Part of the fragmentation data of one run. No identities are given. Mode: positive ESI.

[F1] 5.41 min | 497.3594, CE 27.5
> 50 %: 497.361. 5–20 %: 184.075; 104.107; 91.950. ≤ 5 %: 219.175; 185.078; 91.955; 392.206; 105.111; 105.864.

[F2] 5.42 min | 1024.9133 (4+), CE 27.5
> 50 %: 309.279. 20–50 %: 310.284. 5–20 %: 2212.463; 327.205; 371.231; 443.041; 290.507; 617.233; 470.476; 372.174; 562.119; 360.582. ≤ 5 %: 281.682.

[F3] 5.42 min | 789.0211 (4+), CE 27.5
> 50 %: 309.280. 20–50 %: 310.282. 5–20 %: 307.264; 283.264; 1323.130; 2092.543; 327.202; 1558.826. ≤ 5 %: 472.588; 781.356; 281.569; 226.984.

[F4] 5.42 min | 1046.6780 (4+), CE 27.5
> 50 %: 309.280. 5–20 %: 310.283; 307.264; 508.217; 3889.055; 3536.361; 3262.676; 3120.136; 766.193; 659.114; 463.659; 636.902; 623.490; 540.764. ≤ 5 %: 384.238.

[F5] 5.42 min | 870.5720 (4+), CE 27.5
> 50 %: 309.279. 5–20 %: 310.283; 283.264; 307.264; 551.300; 508.225; 524.816; 2463.820; 283.179; 569.400; 837.684; 583.695; 239.148; 459.477; 432.280; 334.820. ≤ 5 %: 465.417; 286.054.

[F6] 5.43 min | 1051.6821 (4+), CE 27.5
> 50 %: 309.279. 20–50 %: 1911.244; 1626.846; 1621.018; 1250.094; 677.124; 470.855. 5–20 %: 310.283; 343.443; 309.875.

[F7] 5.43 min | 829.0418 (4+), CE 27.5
> 50 %: 309.279. 5–20 %: 310.283; 3158.505; 779.004; 746.737; 873.378; 1088.267; 887.606; 307.266. ≤ 5 %: 514.960; 399.524; 239.148; 312.348.

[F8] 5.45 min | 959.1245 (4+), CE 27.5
> 50 %: 309.279. 20–50 %: 310.283. 5–20 %: 283.177; 307.265. ≤ 5 %: 327.202; 309.315; 311.288; 611.054; 415.255; 371.229; 353.306.

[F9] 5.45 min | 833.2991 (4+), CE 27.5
> 50 %: 309.280. 5–20 %: 310.284; 307.264.

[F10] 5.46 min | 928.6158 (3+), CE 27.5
> 50 %: 309.279. 5–20 %: 310.283; 307.264; 1781.431; 1191.788; 327.203; 603.716; 557.061; 344.567; 754.380; 525.210; 467.538; 418.165; 220.380; 392.336; 388.633; 322.941.

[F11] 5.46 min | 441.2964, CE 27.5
> 50 %: 441.295. 20–50 %: 91.949. 5–20 %: 91.955; 315.159; 206.003.

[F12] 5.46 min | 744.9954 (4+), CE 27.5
> 50 %: 309.280. 20–50 %: 508.085. 5–20 %: 2350.609; 2509.085; 1055.782; 310.284; 307.265; 389.538; 399.615; 567.099; 329.154; 232.827; 264.630; 226.195; 217.831.

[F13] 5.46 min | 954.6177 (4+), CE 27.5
> 50 %: 309.279. 20–50 %: 310.282. 5–20 %: 2300.798; 1601.182; 974.860; 846.028; 572.633; 363.486; 283.266.

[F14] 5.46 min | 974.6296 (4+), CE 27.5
> 50 %: 309.279. 20–50 %: 283.263; 310.282. 5–20 %: 1923.522; 283.174; 1250.470; 502.335; 383.298; 291.372.

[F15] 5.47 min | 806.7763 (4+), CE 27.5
> 50 %: 309.280. 20–50 %: 310.283. 5–20 %: 307.264; 283.264; 508.136. ≤ 5 %: 317.785; 243.123; 356.144; 225.326; 285.226.

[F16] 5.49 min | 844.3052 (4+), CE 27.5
> 50 %: 309.279. 5–20 %: 310.284; 307.264. ≤ 5 %: 661.487; 283.176; 2718.391; 2314.785; 371.227; 1407.470.

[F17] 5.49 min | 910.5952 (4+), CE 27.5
> 50 %: 309.280. 5–20 %: 310.284; 508.225; 1407.059; 869.311; 753.804. ≤ 5 %: 287.151; 338.777; 252.622.

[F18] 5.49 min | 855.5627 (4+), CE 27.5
> 50 %: 309.280. 20–50 %: 310.282. 5–20 %: 307.266. ≤ 5 %: 309.315; 327.204; 1982.480; 265.254; 1382.267.

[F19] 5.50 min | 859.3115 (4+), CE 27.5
> 50 %: 309.279. 20–50 %: 283.264. 5–20 %: 310.284; 307.265; 998.199; 2981.981; 2134.121; 871.471; 2698.761; 3185.440; 1206.201; 1259.712; 600.731; 541.372; 601.372; 304.044; 379.670; 257.643.

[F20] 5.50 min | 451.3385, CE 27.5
> 50 %: 451.341. ≤ 5 %: 91.952; 229.181; 257.212; 251.162; 71.086; 188.015; 146.950; 184.110; 100.034; 84.114; 52.893; 89.958.

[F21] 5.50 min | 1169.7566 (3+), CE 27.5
> 50 %: 309.279. 20–50 %: 508.204; 2362.518; 687.777; 854.659. 5–20 %: 485.657; 430.207; 310.284; 290.805.

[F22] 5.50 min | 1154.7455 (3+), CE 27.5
> 50 %: 309.279. 20–50 %: 3169.021; 2007.481; 746.952; 598.982; 631.845; 1308.126; 611.014; 285.743; 398.708; 297.011; 245.531. 5–20 %: 303.190.

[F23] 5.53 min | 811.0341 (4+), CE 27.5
> 50 %: 309.279. 5–20 %: 310.283; 307.264. ≤ 5 %: 283.265; 327.204; 1007.235; 932.093; 889.087; 507.284; 407.916.

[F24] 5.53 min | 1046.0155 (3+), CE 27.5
> 50 %: 309.280. 5–20 %: 307.264; 310.284; 2525.372; 937.936; 1243.337; 944.339. ≤ 5 %: 287.159.

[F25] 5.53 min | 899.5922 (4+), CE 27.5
> 50 %: 309.279. 5–20 %: 310.283; 307.263. ≤ 5 %: 283.177; 1721.671; 311.290; 1917.915; 1192.858; 503.303; 1794.916; 866.270; 682.245; 706.317; 906.378; 327.200; 507.287.

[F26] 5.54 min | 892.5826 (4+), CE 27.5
> 50 %: 309.279. 5–20 %: 310.283; 2529.121; 283.263; 1060.503; 2148.966; 2399.202; 865.237. ≤ 5 %: 406.829; 348.996.

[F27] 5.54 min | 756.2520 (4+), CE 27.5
> 50 %: 309.279. 20–50 %: 310.284. 5–20 %: 307.266; 1509.860; 283.265; 520.259; 508.273; 453.112; 367.743; 458.805.

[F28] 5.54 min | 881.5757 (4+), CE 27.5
> 50 %: 309.279. 20–50 %: 310.285. 5–20 %: 283.262; 2007.970; 3265.515; 995.067; 309.309; 370.168; 595.775; 327.203; 551.320; 282.481; 368.379; 405.584; 287.150; 248.622.

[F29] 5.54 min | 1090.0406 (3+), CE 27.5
> 50 %: 309.281. 5–20 %: 310.282; 508.289.

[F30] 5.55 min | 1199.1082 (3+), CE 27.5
> 50 %: 309.279. 20–50 %: 1543.873; 2530.091; 2046.224. 5–20 %: 310.284; 326.102.

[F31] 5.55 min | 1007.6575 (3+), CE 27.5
> 50 %: 309.279. 20–50 %: 283.263. 5–20 %: 1962.886; 1484.041; 310.282; 417.359; 289.651; 303.146; 260.866.

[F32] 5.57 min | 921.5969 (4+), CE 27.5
> 50 %: 309.280. 5–20 %: 310.284; 1725.115; 1497.318; 1970.353; 1396.666; 1053.633; 526.367; 419.227; 283.266; 725.685; 859.607; 363.972.

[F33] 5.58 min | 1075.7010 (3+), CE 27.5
> 50 %: 309.280. 5–20 %: 1291.263; 310.282; 307.264; 757.849; 628.410; 327.305.

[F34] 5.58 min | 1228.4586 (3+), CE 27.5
> 50 %: 309.280. 20–50 %: 538.010; 671.868; 450.254; 674.653; 270.103; 456.112; 385.618; 310.282; 284.788. 5–20 %: 258.347.

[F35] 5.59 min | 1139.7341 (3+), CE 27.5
> 50 %: 309.279. 20–50 %: 310.284; 2221.748; 901.913. 5–20 %: 379.332; 431.266; 346.867.

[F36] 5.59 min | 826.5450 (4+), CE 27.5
> 50 %: 309.279. 20–50 %: 283.264. 5–20 %: 310.283; 307.264; 2064.860; 2516.648; 1155.349; 606.406; 421.391; 500.794; 351.284; 392.712.

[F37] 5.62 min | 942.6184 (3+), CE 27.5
> 50 %: 309.279. 20–50 %: 307.264. 5–20 %: 310.285; 860.462. ≤ 5 %: 640.663; 308.269; 327.204; 636.614; 283.176; 396.281; 561.858; 699.051; 234.204; 761.306; 392.537; 265.252.

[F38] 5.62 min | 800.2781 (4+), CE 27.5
> 50 %: 309.279. 5–20 %: 310.283; 307.264; 309.315. ≤ 5 %: 371.230; 1098.134; 283.264; 905.424; 239.151; 1524.281; 283.176; 870.026.

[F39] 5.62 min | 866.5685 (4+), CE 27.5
> 50 %: 309.279. 5–20 %: 310.283. ≤ 5 %: 283.175; 1610.524; 2578.045.

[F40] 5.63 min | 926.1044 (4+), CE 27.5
> 50 %: 309.280. 5–20 %: 310.282; 337.274; 327.201; 283.176. ≤ 5 %: 283.262; 3072.915; 2684.583; 770.243; 371.229.

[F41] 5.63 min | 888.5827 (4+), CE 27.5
> 50 %: 309.280. 5–20 %: 310.283; 283.175. ≤ 5 %: 711.606; 511.190; 446.714; 355.431.

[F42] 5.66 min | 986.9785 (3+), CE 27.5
> 50 %: 309.279. 20–50 %: 307.263; 310.283. 5–20 %: 782.494; 1895.453; 1220.372. ≤ 5 %: 431.544; 679.788; 852.654; 542.358; 559.112; 283.176; 221.140; 533.655; 313.486.

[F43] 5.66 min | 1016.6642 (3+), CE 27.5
> 50 %: 309.279. 20–50 %: 307.263. 5–20 %: 310.280; 3038.738. ≤ 5 %: 1589.348; 283.174; 817.446; 371.233; 425.147; 306.797; 591.383.

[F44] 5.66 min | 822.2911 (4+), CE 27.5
> 50 %: 309.279. 5–20 %: 310.283; 639.492; 763.493; 307.265. ≤ 5 %: 327.201; 610.425.

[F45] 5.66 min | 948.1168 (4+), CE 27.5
> 50 %: 309.280. 20–50 %: 310.283. 5–20 %: 415.254; 283.174; 371.228. ≤ 5 %: 3462.742; 327.201; 311.285; 1646.046; 1165.269; 878.415.

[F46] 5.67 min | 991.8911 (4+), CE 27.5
> 50 %: 309.279. 20–50 %: 310.283. 5–20 %: 371.230; 2682.232; 3089.710; 283.177; 1551.742; 829.007; 1362.203. ≤ 5 %: 327.204; 385.842; 342.678.

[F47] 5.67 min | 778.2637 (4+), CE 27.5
> 50 %: 309.280. 5–20 %: 310.284; 283.264; 2700.188; 508.212; 652.386. ≤ 5 %: 307.264; 1476.042; 929.280; 287.148; 739.012.

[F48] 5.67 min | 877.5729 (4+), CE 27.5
> 50 %: 309.279. 5–20 %: 310.283. ≤ 5 %: 809.519; 2722.161; 2697.574; 746.647; 739.574; 960.223.

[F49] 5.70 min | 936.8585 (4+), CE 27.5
> 50 %: 309.279. 5–20 %: 310.283; 783.505; 283.177; 327.202. ≤ 5 %: 1888.367; 1601.981; 636.881; 928.580; 612.778; 729.182.

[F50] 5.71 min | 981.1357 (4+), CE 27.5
> 50 %: 309.279. 5–20 %: 310.283; 351.058; 283.176; 327.202; 415.254. ≤ 5 %: 459.280; 406.623; 651.031; 567.560; 371.230; 566.034; 311.286; 292.249; 291.270.

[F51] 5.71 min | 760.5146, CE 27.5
> 50 %: 148.004. 5–20 %: 502.262; 395.256. ≤ 5 %: 520.272; 484.252; 89.060.

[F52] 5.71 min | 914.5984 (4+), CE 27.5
> 50 %: 309.279. 5–20 %: 310.281; 307.264; 327.203. ≤ 5 %: 309.315; 371.230; 283.176; 283.264; 886.365.

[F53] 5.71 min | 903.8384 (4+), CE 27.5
> 50 %: 309.279. 5–20 %: 310.282; 283.263. ≤ 5 %: 3406.214; 783.503; 2358.185; 371.228; 2190.412; 283.174; 353.305.

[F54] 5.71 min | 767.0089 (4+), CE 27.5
> 50 %: 309.280. 5–20 %: 310.283; 283.264; 307.264. ≤ 5 %: 708.430; 1745.141; 1088.941; 1836.538; 683.862; 673.044; 283.176.

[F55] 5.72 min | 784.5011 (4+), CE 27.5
> 50 %: 784.503. 20–50 %: 309.279. ≤ 5 %: 672.460; 2334.461; 2721.981; 2610.543; 1215.574; 1133.382; 1448.261; 482.414; 753.612; 284.267; 493.413; 272.744; 283.172.

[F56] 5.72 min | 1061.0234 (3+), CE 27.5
> 50 %: 309.280. 5–20 %: 310.283; 2636.774; 307.264; 939.661; 933.609; 898.385; 999.045; 327.203. ≤ 5 %: 331.173; 255.046; 221.542.

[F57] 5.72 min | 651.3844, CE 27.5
> 50 %: 184.074. 5–20 %: 185.077. ≤ 5 %: 86.097.

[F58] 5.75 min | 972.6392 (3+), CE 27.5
> 50 %: 309.279. 5–20 %: 307.263; 310.283; 308.269; 508.282. ≤ 5 %: 309.315; 2052.223; 283.177; 419.228; 668.753; 459.286; 690.086; 656.851; 469.020.

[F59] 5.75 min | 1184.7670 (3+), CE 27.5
> 50 %: 309.280. 20–50 %: 782.503. 5–20 %: 310.285; 1054.010; 1793.487; 327.206; 316.568.

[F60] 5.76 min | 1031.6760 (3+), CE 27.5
> 50 %: 309.279. 5–20 %: 310.283; 307.266. ≤ 5 %: 1570.146; 1177.664; 1433.069; 843.608; 256.274; 633.626; 378.571; 375.204.

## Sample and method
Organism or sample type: Mus musculus
Instrument: Thermo Q Exactive Orbitrap
Material: blood plasma
Treatment: vehicle
Medium: linoleic acid-enriched diet
Run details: chromatography: Reversed phase; Thermo Acclaim C30 (150 x 2.1mm,3um); sample source: Plasma
Title: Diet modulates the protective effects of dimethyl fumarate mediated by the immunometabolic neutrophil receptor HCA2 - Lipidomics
